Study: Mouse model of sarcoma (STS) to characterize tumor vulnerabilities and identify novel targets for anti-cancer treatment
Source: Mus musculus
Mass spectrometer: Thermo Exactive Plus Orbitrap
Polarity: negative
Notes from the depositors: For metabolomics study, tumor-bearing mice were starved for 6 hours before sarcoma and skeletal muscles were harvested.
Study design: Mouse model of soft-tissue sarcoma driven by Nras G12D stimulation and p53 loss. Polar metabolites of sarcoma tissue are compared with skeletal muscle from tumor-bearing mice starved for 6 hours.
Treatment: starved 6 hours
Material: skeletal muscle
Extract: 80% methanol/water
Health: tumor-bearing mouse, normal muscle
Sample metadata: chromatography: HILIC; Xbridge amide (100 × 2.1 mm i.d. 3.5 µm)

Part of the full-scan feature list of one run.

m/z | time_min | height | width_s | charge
466.124 | 8.17 | 3.4e4 | 9 | -
653.243 | 8.17 | 3.3e4 | 10 | -
313.152 | 8.17 | 2.2e4 | 5 | -
116.935 | 8.17 | 2.0e4 | 19 | -
176.944 | 8.17 | 1.9e4 | 18 | -
497.092 | 8.17 | 1.5e4 | 5 | -
203.030 | 8.17 | 1.2e4 | 13 | -
168.981 | 8.17 | 1.1e4 | 13 | -
125.024 | 8.19 | 3.6e5 | 6 | -
261.059 | 8.19 | 3.4e5 | 6 | 1
225.062 | 8.19 | 2.5e5 | 6 | -
359.120 | 8.19 | 2.3e5 | 5 | -
299.015 | 8.19 | 2.0e5 | 6 | -
201.038 | 8.19 | 2.0e5 | 6 | -
320.076 | 8.19 | 1.4e5 | 6 | -
221.012 | 8.19 | 1.3e5 | 6 | -
136.965 | 8.19 | 1.3e5 | 6 | -
117.019 | 8.19 | 1.3e5 | 6 | -
177.041 | 8.19 | 8.1e4 | 6 | -
113.024 | 8.19 | 6.5e4 | 9 | -
353.507 | 8.19 | 5.8e4 | 6 | -
337.046 | 8.19 | 5.5e4 | 6 | -
187.072 | 8.19 | 5.4e4 | 8 | -
143.035 | 8.19 | 5.4e4 | 11 | -
254.913 | 8.19 | 5.3e4 | 9 | -
342.058 | 8.19 | 4.0e4 | 6 | -
246.950 | 8.19 | 3.9e4 | 9 | -
310.126 | 8.19 | 3.7e4 | 5 | -
285.019 | 8.19 | 3.5e4 | 5 | -
314.076 | 8.19 | 3.5e4 | 5 | -
323.092 | 8.19 | 3.4e4 | 6 | -
236.903 | 8.19 | 3.3e4 | 9 | -
204.099 | 8.19 | 2.9e4 | 5 | -
126.905 | 8.19 | 2.7e4 | 16 | -
439.124 | 8.19 | 2.6e4 | 5 | -
263.038 | 8.19 | 2.5e4 | 5 | -
366.108 | 8.19 | 1.9e4 | 10 | -
143.021 | 8.19 | 1.8e4 | 18 | -
175.072 | 8.19 | 1.7e4 | 5 | -
226.942 | 8.19 | 1.7e4 | 6 | -
208.083 | 8.19 | 1.6e4 | 11 | -
196.054 | 8.19 | 1.6e4 | 10 | -
209.030 | 8.19 | 1.5e4 | 12 | -
220.179 | 8.19 | 1.3e4 | 16 | -
379.930 | 8.19 | 1.2e4 | 9 | -
324.974 | 8.19 | 1.1e4 | 5 | -
341.147 | 8.21 | 2.5e5 | 8 | 1
122.970 | 8.21 | 2.0e5 | 15 | -
280.036 | 8.21 | 1.3e5 | 13 | 1
159.030 | 8.21 | 1.3e5 | 6 | -
252.039 | 8.21 | 7.7e4 | 10 | -
196.895 | 8.21 | 5.7e4 | 8 | -
286.189 | 8.21 | 5.3e4 | 8 | -
215.033 | 8.21 | 4.7e4 | 6 | -
227.055 | 8.21 | 3.9e4 | 5 | -
219.049 | 8.21 | 3.5e4 | 5 | -
127.001 | 8.21 | 2.8e4 | 19 | -
217.012 | 8.21 | 2.6e4 | 6 | -
336.888 | 8.21 | 2.5e4 | 10 | -
235.014 | 8.21 | 2.4e4 | 5 | -
202.939 | 8.21 | 2.2e4 | 9 | -
308.162 | 8.21 | 2.0e4 | 11 | -
247.049 | 8.21 | 1.7e4 | 9 | -
203.056 | 8.21 | 1.7e4 | 11 | -
110.985 | 8.21 | 1.7e4 | 14 | -
283.030 | 8.21 | 1.6e4 | 9 | -
434.865 | 8.21 | 1.1e4 | 9 | -
256.996 | 8.21 | 1.1e4 | 12 | -
112.041 | 8.21 | 1.0e4 | 12 | -
264.109 | 8.23 | 3.0e5 | 8 | 1
297.157 | 8.23 | 1.9e5 | 8 | 1
211.084 | 8.23 | 9.5e4 | 7 | -
357.142 | 8.23 | 4.4e4 | 6 | -
178.072 | 8.23 | 4.4e4 | 6 | -
362.086 | 8.23 | 3.7e4 | 5 | -
122.985 | 8.23 | 3.6e4 | 14 | -
300.120 | 8.23 | 2.7e4 | 7 | -
161.011 | 8.23 | 2.3e4 | 16 | -
185.155 | 8.23 | 1.9e4 | 21 | -
236.065 | 8.23 | 1.7e4 | 9 | -
154.069 | 8.23 | 1.6e4 | 9 | -
154.056 | 8.23 | 1.6e4 | 8 | -
154.067 | 8.23 | 9.9e3 | 5 | -
174.041 | 8.23 | 9.6e3 | 7 | -
185.118 | 8.23 | 8.5e3 | 9 | -
366.063 | 8.25 | 2.0e5 | 8 | -
284.125 | 8.25 | 6.9e4 | 8 | -
176.044 | 8.25 | 5.1e4 | 11 | -
154.057 | 8.25 | 1.1e4 | 5 | -
327.182 | 8.25 | 1.1e4 | 7 | -
192.018 | 8.25 | 8.3e3 | 7 | -
250.093 | 8.27 | 1.2e5 | 7 | -
182.059 | 8.27 | 8.5e4 | 11 | -
405.092 | 8.27 | 6.9e4 | 9 | -
236.078 | 8.27 | 5.9e4 | 8 | -
255.110 | 8.27 | 4.0e4 | 5 | -
213.099 | 8.27 | 3.4e4 | 9 | -
274.021 | 8.27 | 2.2e4 | 9 | -
152.927 | 8.27 | 2.1e4 | 16 | -
290.068 | 8.27 | 2.1e4 | 5 | -
196.929 | 8.27 | 2.0e4 | 14 | -
116.929 | 8.27 | 1.7e4 | 24 | -
206.968 | 8.27 | 9.7e3 | 10 | -
198.100 | 8.27 | 9.3e3 | 5 | -
386.213 | 8.27 | 9.1e3 | 5 | -
159.015 | 8.30 | 1.0e5 | 22 | 1
132.982 | 8.30 | 7.8e4 | 20 | -
493.168 | 8.30 | 5.6e4 | 6 | -
244.059 | 8.30 | 4.4e4 | 13 | -
299.136 | 8.30 | 3.1e4 | 7 | -
236.993 | 8.30 | 3.1e4 | 20 | -
147.041 | 8.30 | 2.8e4 | 6 | -
180.941 | 8.30 | 2.7e4 | 8 | -
155.002 | 8.30 | 2.1e4 | 10 | -
134.973 | 8.30 | 2.0e4 | 8 | -
154.947 | 8.30 | 1.9e4 | 15 | -
238.911 | 8.30 | 1.9e4 | 9 | -
200.955 | 8.30 | 1.9e4 | 14 | -
118.952 | 8.30 | 1.8e4 | 14 | -
117.004 | 8.30 | 1.3e4 | 7 | -
458.948 | 8.30 | 1.3e4 | 12 | -
278.047 | 8.30 | 1.1e4 | 7 | -
113.049 | 8.30 | 9.7e3 | 5 | -
283.141 | 8.32 | 6.8e4 | 11 | -
176.984 | 8.32 | 6.3e4 | 16 | -
178.945 | 8.32 | 5.6e4 | 9 | -
302.147 | 8.32 | 5.4e4 | 5 | -
172.958 | 8.32 | 4.1e4 | 18 | -
433.147 | 8.32 | 3.8e4 | 5 | -
392.073 | 8.32 | 1.9e4 | 6 | -
176.949 | 8.32 | 1.9e4 | 7 | -
280.104 | 8.34 | 2.1e5 | 6 | -
119.017 | 8.34 | 1.9e5 | 58 | -
274.141 | 8.34 | 1.5e5 | 8 | -
258.182 | 8.34 | 8.7e4 | 6 | -
382.136 | 8.34 | 7.1e4 | 5 | -
443.141 | 8.34 | 6.9e4 | 7 | -
155.059 | 8.34 | 3.5e4 | 19 | -
348.142 | 8.34 | 3.4e4 | 4 | -
126.056 | 8.34 | 2.3e4 | 21 | -
299.006 | 8.34 | 1.7e4 | 20 | -
167.983 | 8.34 | 1.7e4 | 15 | -
118.041 | 8.34 | 1.6e4 | 5 | -
263.055 | 8.36 | 1.6e5 | 8 | -
383.089 | 8.36 | 1.5e5 | 7 | -
350.114 | 8.36 | 9.7e4 | 7 | -
408.166 | 8.36 | 8.0e4 | 7 | -
199.170 | 8.36 | 5.6e4 | 93 | -
361.032 | 8.36 | 3.7e4 | 7 | -
296.136 | 8.36 | 3.5e4 | 5 | -
163.099 | 8.38 | 2.6e5 | 6 | -
366.119 | 8.38 | 1.9e5 | 7 | -
489.162 | 8.38 | 1.1e5 | 5 | -
164.083 | 8.38 | 8.5e4 | 6 | -
573.147 | 8.38 | 7.1e4 | 5 | -
137.036 | 8.38 | 6.9e4 | 7 | -
161.083 | 8.38 | 5.9e4 | 5 | -
334.126 | 8.40 | 2.4e5 | 8 | -
503.178 | 8.40 | 2.3e5 | 5 | -
207.089 | 8.40 | 1.6e5 | 6 | -
266.087 | 8.40 | 1.4e5 | 10 | -
284.081 | 8.40 | 7.0e4 | 7 | -
426.162 | 8.42 | 2.1e5 | 6 | 1
397.104 | 8.42 | 2.0e5 | 8 | -
517.194 | 8.42 | 1.9e5 | 6 | -
151.051 | 8.42 | 1.5e5 | 6 | -
422.181 | 8.42 | 1.4e5 | 7 | -
178.099 | 8.42 | 9.3e4 | 6 | -
381.127 | 8.42 | 8.5e4 | 7 | -
215.010 | 8.42 | 6.7e4 | 10 | -
768.085 | 8.42 | 1.9e4 | 5 | -
126.031 | 8.43 | 1.4e5 | 69 | -
729.271 | 8.43 | 1.3e5 | 6 | -
260.125 | 8.43 | 1.2e5 | 22 | -
514.299 | 8.43 | 7.8e4 | 5 | -
383.537 | 8.43 | 7.3e4 | 8 | -
272.100 | 8.43 | 4.9e4 | 9 | -
119.811 | 8.43 | 4.1e4 | 5 | -
169.075 | 8.43 | 3.1e4 | 5 | -
563.184 | 8.45 | 3.5e5 | 7 | 1
323.097 | 8.45 | 3.0e5 | 8 | 1
161.046 | 8.45 | 2.0e5 | 7 | -
277.070 | 8.45 | 8.0e4 | 11 | -
146.025 | 8.45 | 4.3e4 | 30 | -
411.129 | 8.45 | 3.9e4 | 5 | -
364.130 | 8.45 | 3.1e4 | 8 | -
341.109 | 8.47 | 2.7e5 | 7 | 1
601.139 | 8.47 | 1.4e5 | 6 | 1
383.120 | 8.47 | 9.7e4 | 11 | -
217.119 | 8.47 | 7.8e4 | 6 | -
425.130 | 8.47 | 7.8e4 | 8 | -
221.067 | 8.47 | 7.6e4 | 5 | -
295.072 | 8.47 | 7.2e4 | 7 | -
412.146 | 8.47 | 6.4e4 | 6 | -
194.057 | 8.47 | 6.1e4 | 7 | -
339.072 | 8.47 | 6.0e4 | 8 | -
301.089 | 8.47 | 5.2e4 | 6 | -
375.049 | 8.47 | 5.0e4 | 8 | -
402.116 | 8.47 | 4.3e4 | 11 | -
321.107 | 8.47 | 4.3e4 | 5 | -
